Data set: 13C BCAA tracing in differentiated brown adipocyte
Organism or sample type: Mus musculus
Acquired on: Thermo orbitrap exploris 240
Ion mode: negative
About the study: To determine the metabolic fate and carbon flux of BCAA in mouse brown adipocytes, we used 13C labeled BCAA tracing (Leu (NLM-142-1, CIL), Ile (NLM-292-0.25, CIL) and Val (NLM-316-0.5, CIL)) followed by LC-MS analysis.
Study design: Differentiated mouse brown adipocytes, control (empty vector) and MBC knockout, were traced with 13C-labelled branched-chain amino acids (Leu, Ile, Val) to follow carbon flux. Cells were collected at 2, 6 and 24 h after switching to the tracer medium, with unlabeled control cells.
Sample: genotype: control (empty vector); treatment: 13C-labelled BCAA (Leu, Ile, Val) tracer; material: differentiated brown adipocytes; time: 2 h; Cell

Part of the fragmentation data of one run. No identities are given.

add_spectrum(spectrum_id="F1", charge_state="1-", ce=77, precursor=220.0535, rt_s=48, mass_to_charge=[61.988, 101.981, 135.076], RelativeIntensity=[999, 67, 179])

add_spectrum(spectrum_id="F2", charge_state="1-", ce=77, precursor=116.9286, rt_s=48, mass_to_charge=[59.014, 73.029, 99.926, 100.926, 116.929], RelativeIntensity=[22, 7, 307, 7, 999])

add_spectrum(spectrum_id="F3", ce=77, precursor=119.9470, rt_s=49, mass_to_charge=[45.993, 61.988, 79.957, 89.965, 119.947], RelativeIntensity=[41, 475, 999, 24, 30])

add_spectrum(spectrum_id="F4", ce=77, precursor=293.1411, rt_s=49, mass_to_charge=[59.014, 135.076, 175.068, 221.155, 236.105, 274.881], RelativeIntensity=[20, 999, 60, 21, 24, 44])

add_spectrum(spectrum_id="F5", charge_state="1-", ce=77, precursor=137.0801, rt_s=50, mass_to_charge=[41.999, 61.988, 65.999, 76.970, 79.957, 93.035, 94.981, 110.945, 111.938, 137.080], RelativeIntensity=[59, 122, 47, 147, 90, 583, 286, 57, 557, 999])

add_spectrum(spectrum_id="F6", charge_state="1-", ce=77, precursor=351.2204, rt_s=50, mass_to_charge=[59.014, 61.988, 74.962, 79.957, 96.960, 135.076, 193.035, 195.032, 255.233, 256.236], RelativeIntensity=[34, 101, 52, 24, 64, 333, 185, 29, 999, 26])

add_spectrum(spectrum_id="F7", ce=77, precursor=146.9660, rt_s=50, mass_to_charge=[45.993, 61.988], RelativeIntensity=[30, 999])

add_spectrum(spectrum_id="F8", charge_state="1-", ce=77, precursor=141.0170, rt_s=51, mass_to_charge=[59.014], RelativeIntensity=[999])

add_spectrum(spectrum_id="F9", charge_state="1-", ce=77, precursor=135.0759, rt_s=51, mass_to_charge=[89.043, 97.058, 106.078, 135.076], RelativeIntensity=[23, 7, 26, 999])

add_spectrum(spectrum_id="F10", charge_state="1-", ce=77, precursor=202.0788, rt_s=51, mass_to_charge=[59.014, 100.926, 117.929, 121.030, 135.076, 158.977, 160.957, 162.091], RelativeIntensity=[181, 23, 39, 70, 75, 999, 33, 20])

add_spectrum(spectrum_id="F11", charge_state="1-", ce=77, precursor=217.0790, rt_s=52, mass_to_charge=[59.014, 135.076, 174.993], RelativeIntensity=[115, 999, 21])

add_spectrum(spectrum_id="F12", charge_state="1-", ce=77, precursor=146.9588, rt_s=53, mass_to_charge=[45.993, 61.988], RelativeIntensity=[30, 999])

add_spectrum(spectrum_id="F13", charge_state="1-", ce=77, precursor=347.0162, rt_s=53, mass_to_charge=[59.014, 61.988, 74.962, 135.076, 144.962, 146.966, 188.952, 193.035, 228.944], RelativeIntensity=[33, 103, 46, 999, 469, 34, 334, 620, 31])

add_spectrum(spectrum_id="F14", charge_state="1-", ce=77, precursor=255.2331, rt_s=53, mass_to_charge=[255.198, 255.233, 255.268], RelativeIntensity=[9, 999, 7])

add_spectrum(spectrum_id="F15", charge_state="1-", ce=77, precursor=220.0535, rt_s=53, mass_to_charge=[61.988, 101.981, 135.076], RelativeIntensity=[999, 73, 184])

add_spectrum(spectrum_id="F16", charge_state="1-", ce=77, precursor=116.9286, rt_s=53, mass_to_charge=[59.014, 99.926, 116.929], RelativeIntensity=[12, 290, 999])

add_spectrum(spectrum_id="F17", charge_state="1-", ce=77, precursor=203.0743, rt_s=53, mass_to_charge=[59.014, 74.908, 142.122, 158.977], RelativeIntensity=[230, 121, 117, 999])

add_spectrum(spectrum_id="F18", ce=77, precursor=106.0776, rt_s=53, mass_to_charge=[52.059, 59.997, 87.104, 89.117, 106.078], RelativeIntensity=[11, 171, 14, 15, 999])

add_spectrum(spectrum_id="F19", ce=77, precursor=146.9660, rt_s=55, mass_to_charge=[45.993, 61.988], RelativeIntensity=[31, 999])

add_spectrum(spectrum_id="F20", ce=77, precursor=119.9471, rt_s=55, mass_to_charge=[45.993, 61.988, 79.957, 89.965, 119.947], RelativeIntensity=[46, 543, 999, 30, 36])

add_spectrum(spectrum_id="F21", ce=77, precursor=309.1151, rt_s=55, mass_to_charge=[59.014, 61.988, 79.957, 135.076, 213.186, 227.202], RelativeIntensity=[26, 84, 36, 999, 24, 114])

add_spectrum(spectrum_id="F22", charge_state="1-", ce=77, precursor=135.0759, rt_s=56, mass_to_charge=[68.880, 89.043, 106.078, 135.076], RelativeIntensity=[7, 21, 47, 999])

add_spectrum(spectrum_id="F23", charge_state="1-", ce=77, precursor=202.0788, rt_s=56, mass_to_charge=[59.014, 100.926, 115.040, 117.929, 121.030, 128.993, 135.076, 137.941, 158.977, 160.957], RelativeIntensity=[275, 28, 32, 68, 83, 30, 110, 74, 999, 35])

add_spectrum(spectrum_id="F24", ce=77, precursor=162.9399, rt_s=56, mass_to_charge=[45.994, 61.988, 116.921, 118.993], RelativeIntensity=[37, 999, 31, 217])

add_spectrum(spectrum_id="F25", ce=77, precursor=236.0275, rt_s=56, mass_to_charge=[59.014, 61.988, 80.965, 135.076, 162.954, 205.960], RelativeIntensity=[284, 999, 27, 270, 25, 124])

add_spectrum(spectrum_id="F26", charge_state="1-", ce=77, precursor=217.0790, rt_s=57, mass_to_charge=[59.014, 72.009, 135.076, 173.072, 174.992], RelativeIntensity=[117, 23, 999, 22, 26])

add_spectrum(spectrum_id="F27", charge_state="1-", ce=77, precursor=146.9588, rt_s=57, mass_to_charge=[45.993, 61.988], RelativeIntensity=[28, 999])

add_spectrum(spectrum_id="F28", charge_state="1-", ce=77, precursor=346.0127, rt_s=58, mass_to_charge=[61.988, 74.962, 89.949, 92.928, 135.076, 144.962, 188.952, 193.035, 228.944], RelativeIntensity=[38, 50, 35, 30, 999, 438, 339, 558, 31])

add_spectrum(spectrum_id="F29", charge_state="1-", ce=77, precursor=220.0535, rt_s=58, mass_to_charge=[61.988, 101.981, 135.076], RelativeIntensity=[999, 67, 196])

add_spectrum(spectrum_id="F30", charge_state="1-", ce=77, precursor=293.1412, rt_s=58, mass_to_charge=[59.014, 61.988, 79.957, 122.976, 135.076, 175.068], RelativeIntensity=[33, 56, 20, 49, 999, 60])

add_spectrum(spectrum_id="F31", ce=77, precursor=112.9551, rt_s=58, mass_to_charge=[40.019, 41.003, 68.996, 79.957, 84.993, 95.952, 112.955], RelativeIntensity=[28, 434, 999, 77, 130, 664, 150])

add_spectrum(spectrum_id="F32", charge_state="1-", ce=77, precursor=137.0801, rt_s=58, mass_to_charge=[41.999, 61.988, 76.970, 79.957, 93.035, 94.981, 109.942, 110.946, 111.938, 137.080], RelativeIntensity=[35, 78, 44, 206, 75, 112, 39, 72, 484, 999])

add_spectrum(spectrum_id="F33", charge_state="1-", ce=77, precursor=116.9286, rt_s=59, mass_to_charge=[59.014, 99.926, 100.926, 116.929], RelativeIntensity=[11, 329, 7, 999])

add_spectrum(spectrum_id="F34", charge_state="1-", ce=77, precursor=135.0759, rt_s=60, mass_to_charge=[57.943, 67.984, 69.101, 89.043, 106.016, 106.078, 135.076], RelativeIntensity=[7, 7, 8, 17, 7, 57, 999])

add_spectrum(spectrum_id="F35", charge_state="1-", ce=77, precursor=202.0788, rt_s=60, mass_to_charge=[59.014, 61.988, 100.926, 117.929, 135.076, 137.941, 158.977, 159.004, 160.957, 175.051], RelativeIntensity=[419, 47, 35, 53, 50, 51, 999, 35, 101, 47])

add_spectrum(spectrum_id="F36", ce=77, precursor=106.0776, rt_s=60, mass_to_charge=[53.909, 59.997, 106.078], RelativeIntensity=[14, 222, 999])

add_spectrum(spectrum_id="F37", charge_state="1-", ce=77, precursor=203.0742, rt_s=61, mass_to_charge=[114.839, 118.919, 127.834, 128.938, 158.978], RelativeIntensity=[325, 335, 310, 312, 999])

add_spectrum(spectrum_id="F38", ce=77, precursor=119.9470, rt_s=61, mass_to_charge=[45.994, 61.988, 79.957, 89.966, 119.947], RelativeIntensity=[57, 780, 999, 29, 42])

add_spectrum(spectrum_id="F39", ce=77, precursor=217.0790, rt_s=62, mass_to_charge=[59.014, 61.988, 135.076, 171.885, 174.993], RelativeIntensity=[277, 61, 999, 21, 66])

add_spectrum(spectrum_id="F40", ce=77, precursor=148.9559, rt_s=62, mass_to_charge=[45.994, 46.943, 49.994, 61.988, 63.993, 79.957, 93.054, 118.908, 121.030], RelativeIntensity=[110, 90, 89, 976, 999, 446, 121, 295, 278])

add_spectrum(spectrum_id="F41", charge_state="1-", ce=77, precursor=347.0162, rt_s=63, mass_to_charge=[61.988, 74.962, 89.949, 92.928, 135.076, 144.962, 188.952, 192.959, 193.035, 228.944], RelativeIntensity=[50, 43, 29, 33, 999, 449, 368, 25, 583, 41])

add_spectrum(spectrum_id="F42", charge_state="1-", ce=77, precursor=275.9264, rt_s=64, mass_to_charge=[59.014, 61.988, 119.947, 121.944, 146.959, 190.949], RelativeIntensity=[26, 999, 208, 209, 120, 69])

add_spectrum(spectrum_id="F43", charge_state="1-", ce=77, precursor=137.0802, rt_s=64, mass_to_charge=[61.988, 65.999, 66.010, 76.970, 79.957, 93.035, 94.981, 110.946, 111.938, 137.080], RelativeIntensity=[119, 69, 80, 120, 229, 126, 192, 98, 903, 999])

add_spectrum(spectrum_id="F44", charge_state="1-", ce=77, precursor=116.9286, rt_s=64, mass_to_charge=[59.014, 99.926, 116.929], RelativeIntensity=[8, 299, 999])

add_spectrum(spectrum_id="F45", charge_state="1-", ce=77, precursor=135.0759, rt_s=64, mass_to_charge=[89.043, 103.992, 106.078, 135.076], RelativeIntensity=[20, 9, 41, 999])

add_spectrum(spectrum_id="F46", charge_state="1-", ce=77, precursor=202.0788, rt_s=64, mass_to_charge=[49.065, 59.014, 92.928, 117.929, 135.945, 137.941, 158.977, 160.957, 173.839, 191.076], RelativeIntensity=[57, 412, 133, 135, 79, 112, 999, 87, 61, 58])

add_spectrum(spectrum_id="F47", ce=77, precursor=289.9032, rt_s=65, mass_to_charge=[59.014, 61.988, 74.007, 119.947, 135.921, 144.962, 146.966, 188.952], RelativeIntensity=[26, 999, 20, 39, 101, 147, 75, 73])

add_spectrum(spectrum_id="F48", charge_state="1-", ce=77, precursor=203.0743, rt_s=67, mass_to_charge=[126.088, 130.137, 145.964, 197.237], RelativeIntensity=[875, 815, 999, 826])

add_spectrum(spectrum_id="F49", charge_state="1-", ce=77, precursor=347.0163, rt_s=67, mass_to_charge=[59.014, 61.988, 74.962, 92.928, 135.076, 144.962, 188.952, 192.958, 193.034, 228.944], RelativeIntensity=[39, 105, 55, 35, 999, 451, 337, 51, 541, 34])

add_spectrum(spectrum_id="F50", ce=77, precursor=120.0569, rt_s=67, mass_to_charge=[45.993, 61.988, 79.957, 89.966, 91.059, 120.057], RelativeIntensity=[59, 928, 999, 25, 72, 650])

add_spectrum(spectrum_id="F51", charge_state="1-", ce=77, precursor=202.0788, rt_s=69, mass_to_charge=[59.014, 73.924, 92.928, 94.044, 117.929, 137.941, 158.977, 160.957, 198.904], RelativeIntensity=[628, 81, 171, 77, 289, 148, 999, 227, 86])

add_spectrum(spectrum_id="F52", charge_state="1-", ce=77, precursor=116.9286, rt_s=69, mass_to_charge=[59.014, 99.926, 116.929], RelativeIntensity=[9, 292, 999])

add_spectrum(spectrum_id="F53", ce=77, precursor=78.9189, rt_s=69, mass_to_charge=[78.919], RelativeIntensity=[999])

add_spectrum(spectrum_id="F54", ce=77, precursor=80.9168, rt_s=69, mass_to_charge=[80.917, 80.965], RelativeIntensity=[999, 19])

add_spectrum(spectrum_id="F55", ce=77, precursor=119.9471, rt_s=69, mass_to_charge=[45.993, 61.988, 75.064, 79.957, 89.966, 91.059, 119.947], RelativeIntensity=[49, 999, 25, 983, 22, 323, 61])

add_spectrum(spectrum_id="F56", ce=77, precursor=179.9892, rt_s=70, mass_to_charge=[45.994, 47.035, 61.988, 68.996, 78.919, 79.957, 86.928, 94.925, 148.040, 179.989], RelativeIntensity=[15, 15, 99, 243, 123, 36, 12, 23, 80, 999])

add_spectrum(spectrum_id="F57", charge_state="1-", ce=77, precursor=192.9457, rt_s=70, mass_to_charge=[59.014, 135.076, 148.956, 162.157, 178.156, 192.945], RelativeIntensity=[31, 37, 999, 21, 20, 26])

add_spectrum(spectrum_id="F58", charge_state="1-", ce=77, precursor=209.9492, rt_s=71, mass_to_charge=[61.988, 209.949], RelativeIntensity=[999, 268])

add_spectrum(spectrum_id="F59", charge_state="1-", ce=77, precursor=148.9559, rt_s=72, mass_to_charge=[61.988, 63.993, 79.957, 118.908, 121.030, 124.119, 141.928], RelativeIntensity=[904, 999, 577, 407, 663, 116, 112])

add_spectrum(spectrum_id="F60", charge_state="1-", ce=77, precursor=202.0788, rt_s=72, mass_to_charge=[55.470, 65.201, 65.289, 86.684, 136.505, 141.522, 158.977, 193.585], RelativeIntensity=[823, 896, 832, 828, 810, 906, 957, 999])
